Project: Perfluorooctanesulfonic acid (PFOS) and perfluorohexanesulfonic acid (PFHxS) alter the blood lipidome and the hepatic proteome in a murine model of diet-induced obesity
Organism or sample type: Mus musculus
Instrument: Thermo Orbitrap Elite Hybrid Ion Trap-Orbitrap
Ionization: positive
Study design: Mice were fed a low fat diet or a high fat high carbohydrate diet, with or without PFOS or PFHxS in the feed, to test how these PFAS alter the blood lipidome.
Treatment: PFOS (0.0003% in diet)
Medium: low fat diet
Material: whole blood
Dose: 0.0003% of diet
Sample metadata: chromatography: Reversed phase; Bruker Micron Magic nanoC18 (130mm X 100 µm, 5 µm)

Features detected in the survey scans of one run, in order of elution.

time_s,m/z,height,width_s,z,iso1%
1136,452.870,2.7e3,6,-,-
1136,407.189,2.5e3,9,-,-
1138,402.233,1.6e3,9,-,-
1143,433.204,1.6e3,13,-,-
1147,430.888,1.5e4,8,1,8
1147,428.891,7.5e3,8,-,-
1147,452.870,6.9e3,8,-,-
1147,454.867,5.8e3,8,-,-
1147,434.882,4.8e3,8,-,-
1147,450.873,3.5e3,12,-,-
1147,456.864,2.1e3,8,-,-
1151,709.825,8.3e2,47,-,-
1155,583.294,1.5e3,26,-,-
1158,645.849,3.6e3,73,-,-
1160,455.249,7.0e3,15,1,20
1160,472.275,5.2e3,15,1,24
1163,369.106,7.4e2,14,-,-
1166,356.073,2.7e3,40,-,-
1166,497.257,1.2e3,13,-,-
1166,492.301,1.1e3,13,-,-
1166,359.064,8.5e2,136,-,-
1169,432.280,2.0e4,10,1,18
1169,415.254,1.2e4,12,1,18
1172,430.888,1.4e4,8,1,8
1172,428.891,7.8e3,10,1,12
1172,434.882,4.3e3,10,-,-
1172,452.870,3.5e3,10,-,-
1172,454.867,2.7e3,13,-,-
1172,377.145,2.1e3,12,-,-
1172,450.873,2.1e3,8,-,-
1172,456.864,1.3e3,12,-,-
1172,436.880,1.3e3,15,-,-
1172,399.127,1.2e3,8,-,-
1172,466.140,7.5e2,73,-,-
1173,968.796,1.3e3,17,-,-
1175,379.916,1.2e3,57,-,-
1179,921.360,8.4e2,24,-,-
1182,464.150,8.6e2,52,-,-
1183,627.838,1.9e3,9,2,54
1183,596.258,1.3e3,14,-,-
1183,597.152,7.6e2,47,-,-
1185,623.195,2.8e3,11,1,29
1185,601.214,9.6e2,8,-,-
1186,373.104,1.2e3,47,-,-
1186,447.346,7.6e2,61,-,-
1190,357.073,1.4e3,60,-,-
1193,622.364,1.2e3,32,-,-
1193,561.219,9.7e2,22,-,-
1193,920.858,9.3e2,15,-,-
1194,451.215,2.6e3,10,1,26
1194,446.259,1.9e3,10,-,-
1194,556.264,7.5e2,14,-,-
1196,583.201,1.2e3,20,-,-
1196,625.236,8.3e2,31,-,-
1197,477.231,2.8e3,15,-,-
1197,627.320,1.5e3,39,-,-
1197,448.099,8.1e2,16,-,-
1199,450.873,2.0e3,16,-,-
1199,455.248,1.1e3,17,-,-
1199,389.251,9.1e2,14,-,-
1209,605.338,8.1e2,37,-,-
1210,499.275,2.0e4,11,1,27
1210,536.328,1.6e3,13,-,-
1212,541.283,1.3e3,13,-,-
1212,657.232,8.2e2,9,-,-
1220,459.280,1.1e4,12,1,22
1220,1059.791,8.6e2,26,-,-
1227,671.346,1.5e3,31,-,-
1227,666.391,1.4e3,35,-,-
1227,745.406,1.1e3,7,-,-
1228,640.284,1.3e3,28,-,-
1230,667.222,2.3e3,9,-,-
1230,662.267,8.7e2,22,-,-
1231,645.240,1.2e3,27,-,-
1231,535.236,1.0e3,12,-,-
1231,464.894,8.0e2,8,-,-
1233,356.073,3.1e3,55,-,-
1233,670.174,1.2e3,16,-,-
1236,649.364,1.2e3,39,-,-
1239,369.106,3.6e3,12,-,-
1239,600.290,9.9e2,23,-,-
1239,522.113,9.3e2,45,-,-
1239,473.259,9.1e2,10,-,-
1239,605.245,8.1e2,12,-,-
1241,490.286,2.6e3,16,-,-
1241,495.241,2.5e3,13,1,20
1241,627.227,1.4e3,24,-,-
1243,381.022,4.6e3,20,1,20
1245,376.066,9.5e2,18,-,-
1245,481.181,9.2e2,19,-,-
1245,541.159,8.2e2,19,-,-
1245,372.319,8.1e2,50,-,-
1248,430.888,9.9e3,17,1,10
1248,521.257,7.1e3,13,1,21
1248,428.891,5.0e3,18,-,-
1248,499.275,3.4e3,15,1,23
1248,516.301,3.3e3,13,1,21
1248,452.870,3.3e3,13,-,-
1248,596.132,1.9e3,219,1,50
1248,527.069,1.2e3,157,-,-
1248,413.057,7.8e2,19,-,-
1253,585.309,1.1e3,16,-,-
1254,580.354,1.7e3,15,1,32
1254,701.258,1.1e3,10,-,-
1254,581.257,9.6e2,16,-,-
1254,454.970,7.5e2,16,-,-
1257,449.114,2.9e3,1307,-,-
1257,425.215,1.3e3,52,-,-
1257,715.372,1.3e3,37,-,-
1257,613.341,1.0e3,25,-,-
1257,492.052,8.1e2,44,-,-
1257,693.390,7.9e2,60,-,-
1258,443.141,1.2e3,69,-,-
1258,606.360,7.9e2,16,-,-
1258,625.237,7.7e2,115,-,-
1259,541.262,9.6e2,8,-,-
1266,434.882,3.5e3,15,-,-
1266,454.867,2.2e3,38,-,-
1268,356.073,2.2e3,7,-,-
1269,710.417,1.1e3,35,1,45
1275,711.248,1.7e3,20,1,29
1275,689.266,1.1e3,24,-,-
1278,706.292,1.3e3,19,-,-
1278,684.311,1.1e3,41,-,-
1282,534.312,2.2e3,10,1,24
1282,539.267,2.0e3,12,-,-
1282,644.316,7.8e2,27,-,-
1288,424.897,9.6e2,24,-,-
1290,624.380,1.3e3,13,-,-
1291,565.283,7.2e3,19,1,29
1291,560.328,5.7e3,13,1,25
1291,543.301,4.7e3,17,1,29
1291,477.230,2.0e3,12,-,-
1291,453.344,1.7e3,14,-,-
1291,475.326,1.3e3,16,-,-
1291,754.443,1.1e3,33,-,-
1291,625.283,1.1e3,10,-,-
1291,433.205,8.3e2,12,-,-
1293,745.284,1.0e3,8,-,-
1302,356.073,3.0e3,42,-,-
1302,511.191,8.8e2,15,-,-
1302,585.288,7.8e2,9,-,-
1303,655.122,9.0e2,18,-,-
1303,489.210,7.9e2,18,-,-
1305,759.398,1.1e3,37,-,-
1305,412.210,9.4e2,24,-,-
1306,449.126,8.2e2,8,-,-
1308,544.117,1.2e3,58,-,-
1311,395.062,1.0e3,78,-,-
1311,618.333,9.6e2,13,-,-
1311,460.275,8.4e2,28,-,-
1311,395.080,8.2e2,21,-,-
1315,381.022,1.9e3,27,-,-
1315,689.158,1.3e3,106,-,-
1315,755.274,1.2e3,28,-,-
1315,599.390,8.0e2,46,-,-
1315,492.052,7.6e2,96,-,-
1315,389.132,7.6e2,21,-,-
1317,728.337,1.1e3,18,-,-
1317,832.240,9.2e2,116,1,65
1319,798.469,1.4e3,22,-,-
1321,539.161,6.0e3,178,1,36
1321,578.338,3.7e3,11,1,19
1321,583.293,1.8e3,17,-,-
1321,668.406,1.5e3,14,-,-
1321,362.025,1.4e3,57,-,-
1321,561.312,1.1e3,15,-,-
1321,369.122,1.1e3,168,-,-
1321,698.255,1.0e3,41,-,-
1321,690.159,8.8e2,50,-,-
1321,483.076,8.7e2,87,-,-
1321,673.362,8.6e2,20,-,-
1321,597.857,8.5e2,25,-,-
1324,392.288,1.9e3,56,-,-
1324,402.216,1.1e3,22,2,43
1324,481.154,9.8e2,123,-,-
1324,582.103,9.3e2,241,-,-
1326,430.888,1.8e4,12,1,7
1326,393.298,1.6e4,31,1,20
1326,541.121,1.3e4,249,1,38
1326,604.354,1.1e4,16,1,26
1326,609.309,1.1e4,16,1,32
1326,428.891,9.6e3,12,-,-
1326,587.327,8.7e3,16,1,27
1326,521.257,7.3e3,13,1,30
1326,434.882,7.0e3,12,-,-
1326,565.283,6.8e3,16,1,24
1326,452.870,6.3e3,12,-,-
1326,522.135,4.7e3,735,-,-
1326,454.867,4.7e3,12,-,-
1326,441.298,4.6e3,41,1,28
1326,499.275,4.4e3,13,1,24
1326,425.287,4.4e3,56,-,-
1326,477.231,4.0e3,12,-,-
1326,615.139,3.6e3,373,1,48
1326,543.301,3.4e3,16,1,34
1326,450.873,2.9e3,12,-,-
1326,389.251,2.9e3,12,-,-
1326,371.316,2.9e3,41,1,28
1326,470.098,2.2e3,130,-,-
